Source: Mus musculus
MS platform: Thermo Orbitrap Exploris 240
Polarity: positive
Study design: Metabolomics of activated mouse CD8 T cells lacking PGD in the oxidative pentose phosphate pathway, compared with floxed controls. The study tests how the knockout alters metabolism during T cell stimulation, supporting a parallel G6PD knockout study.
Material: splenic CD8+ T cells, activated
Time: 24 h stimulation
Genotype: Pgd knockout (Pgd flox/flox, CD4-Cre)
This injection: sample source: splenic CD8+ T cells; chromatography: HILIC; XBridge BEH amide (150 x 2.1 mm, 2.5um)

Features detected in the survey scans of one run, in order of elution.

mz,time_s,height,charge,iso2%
422.385,151,2.4e5,-,-
203.139,151,1.7e5,-,-
313.322,151,1.7e5,-,-
356.280,151,1.5e5,-,-
328.321,151,1.4e5,-,-
183.138,151,1.3e5,-,-
421.353,151,1.2e5,-,-
431.069,151,1.2e5,-,-
247.226,151,1.0e5,-,-
367.336,151,1.0e5,-,-
284.259,151,9.1e4,-,-
139.112,151,8.2e4,-,-
385.344,151,8.0e4,-,-
218.190,151,7.5e4,-,-
273.091,152,5.4e5,1,-
466.411,152,3.9e5,1,-
400.306,152,3.4e5,-,-
181.122,152,3.1e5,-,-
610.490,152,3.0e5,1,-
276.232,152,2.9e5,-,-
398.342,152,2.1e5,-,-
291.253,152,2.0e5,-,-
204.174,152,1.6e5,-,-
298.274,152,1.4e5,-,-
480.427,152,1.4e5,-,-
171.138,152,1.2e5,-,-
225.148,152,1.1e5,-,-
458.349,152,1.1e5,-,-
258.170,152,9.9e4,-,-
794.571,152,8.5e4,-,-
153.127,152,8.4e4,-,-
304.212,152,7.3e4,-,-
165.127,152,6.8e4,-,-
267.195,152,6.1e4,-,-
256.190,152,5.6e4,-,-
397.201,153,3.5e5,1,-
226.159,153,2.7e5,-,-
652.295,153,2.2e5,1,-
199.133,153,2.1e5,-,-
524.453,153,2.0e5,-,-
141.091,153,1.7e5,-,-
463.131,153,1.7e5,-,-
768.554,153,1.6e5,-,-
244.154,153,1.5e5,-,-
367.133,153,1.5e5,-,-
308.280,153,1.5e5,-,-
225.185,153,1.5e5,-,-
216.159,153,1.5e5,-,-
472.364,153,1.3e5,-,-
169.086,153,1.2e5,-,-
254.247,153,1.1e5,-,-
407.337,153,1.1e5,-,-
295.190,153,9.0e4,-,-
239.200,153,8.5e4,-,-
283.190,153,8.2e4,-,-
318.191,153,7.9e4,-,-
334.223,153,7.4e4,-,-
796.586,153,7.2e4,-,-
330.264,153,6.9e4,-,-
296.258,153,5.9e4,-,-
546.307,154,6.6e5,1,-
571.338,154,6.4e5,1,-
281.138,154,6.2e5,-,-
510.437,154,5.9e5,1,-
502.281,154,5.2e5,1,-
171.101,154,3.1e5,-,-
295.118,154,3.0e5,-,-
532.328,154,2.6e5,-,-
453.169,154,2.5e5,-,-
177.091,154,2.5e5,-,-
654.516,154,2.3e5,-,-
554.177,154,2.3e5,1,-
536.212,154,2.0e5,-,-
529.328,154,1.9e5,-,-
628.196,154,1.9e5,1,-
204.105,154,1.8e5,-,-
328.233,154,1.6e5,-,-
502.374,154,1.6e5,3,-
212.149,154,1.5e5,-,-
125.096,154,1.5e5,-,-
167.106,154,1.4e5,-,-
335.279,154,1.4e5,-,-
211.169,154,1.3e5,-,-
288.181,154,1.3e5,-,-
766.560,154,1.3e5,-,-
209.117,154,1.3e5,-,-
135.080,154,1.2e5,-,-
527.312,154,1.2e5,-,-
153.091,154,1.2e5,-,-
410.348,154,1.2e5,-,-
530.312,154,1.2e5,-,-
280.191,154,1.0e5,-,-
332.207,154,9.9e4,-,-
192.138,154,9.1e4,-,-
746.571,154,9.0e4,-,-
215.127,154,8.6e4,-,-
300.290,154,8.2e4,-,-
253.143,154,7.4e4,-,-
474.286,154,7.2e4,-,-
265.143,154,6.9e4,-,-
346.223,154,6.7e4,-,-
284.186,154,6.7e4,-,-
286.274,154,6.7e4,-,-
157.122,154,5.1e4,-,-
626.485,155,4.7e5,1,-
554.463,155,4.3e5,1,-
396.332,155,3.2e5,-,-
357.049,155,2.1e5,-,-
239.163,155,1.8e5,-,-
185.117,155,1.6e5,-,-
504.710,155,1.5e5,-,-
401.762,155,1.4e5,-,-
568.479,155,1.1e5,-,-
215.164,155,1.0e5,-,-
606.291,155,9.9e4,-,-
228.159,155,9.9e4,-,-
318.227,155,9.8e4,-,-
188.128,155,9.3e4,-,-
191.164,155,7.8e4,-,-
179.143,155,5.0e4,-,-
183.101,156,5.7e5,-,-
242.211,156,5.5e5,-,-
413.779,156,4.8e5,-,-
258.206,156,4.1e5,-,-
415.777,156,3.1e5,-,-
165.091,156,3.0e5,-,-
546.401,156,2.6e5,-,-
328.877,156,2.5e5,-,-
151.123,156,2.4e5,-,-
411.781,156,2.2e5,-,-
399.763,156,2.2e5,-,-
290.196,156,1.8e5,-,-
209.164,156,1.7e5,-,-
197.153,156,1.6e5,-,-
316.284,156,1.4e5,-,-
564.244,156,1.4e5,-,-
670.511,156,1.3e5,-,-
454.375,156,1.3e5,-,-
162.127,156,1.2e5,-,-
417.811,156,1.2e5,-,-
302.196,156,1.2e5,-,-
330.875,156,1.1e5,-,-
397.765,156,1.1e5,-,-
430.806,156,1.0e5,-,-
343.870,156,9.5e4,-,-
417.776,156,8.6e4,-,-
260.185,156,8.5e4,-,-
372.348,156,8.0e4,-,-
127.075,156,7.9e4,-,-
248.200,156,7.3e4,-,-
302.233,156,7.1e4,-,-
193.158,156,6.5e4,-,-
288.217,156,5.8e4,-,-
310.830,157,6.0e5,-,-
387.193,157,5.6e5,1,-
445.234,157,5.3e5,1,-
211.133,157,4.2e5,-,-
308.832,157,3.8e5,-,-
367.115,157,3.8e5,-,-
500.304,157,3.5e5,-,-
192.102,157,2.8e5,-,-
598.490,157,2.7e5,1,-
312.828,157,2.2e5,-,-
341.872,157,2.1e5,-,-
310.201,157,2.1e5,-,-
262.165,157,2.1e5,-,-
246.170,157,2.1e5,-,-
274.201,157,2.0e5,-,-
224.186,157,2.0e5,-,-
326.879,157,1.8e5,-,-
486.285,157,1.6e5,-,-
234.133,157,1.5e5,-,-
339.874,157,1.4e5,-,-
229.143,157,1.3e5,-,-
144.138,157,1.3e5,-,-
482.294,157,1.1e5,-,-
274.165,157,8.6e4,-,-
324.163,157,8.5e4,-,-
328.842,157,6.5e4,-,-
392.264,157,5.9e4,-,-
237.946,158,3.7e5,-,-
239.944,158,2.8e5,-,-
440.359,158,2.4e5,-,-
278.175,158,1.9e5,-,-
273.253,158,9.6e4,-,-
254.175,158,9.5e4,-,-
208.096,158,9.1e4,-,-
464.284,158,8.7e4,-,-
310.003,158,7.5e4,-,-
271.201,158,7.0e4,-,-
176.070,159,3.8e5,-,-
300.181,159,2.2e5,-,-
590.427,159,1.4e5,-,-
357.088,159,1.4e5,-,-
268.212,159,1.2e5,-,-
691.187,159,1.1e5,-,-
180.080,159,6.1e4,-,-
297.133,160,5.2e5,-,-
193.086,160,1.5e5,-,-
426.343,160,9.3e4,-,-
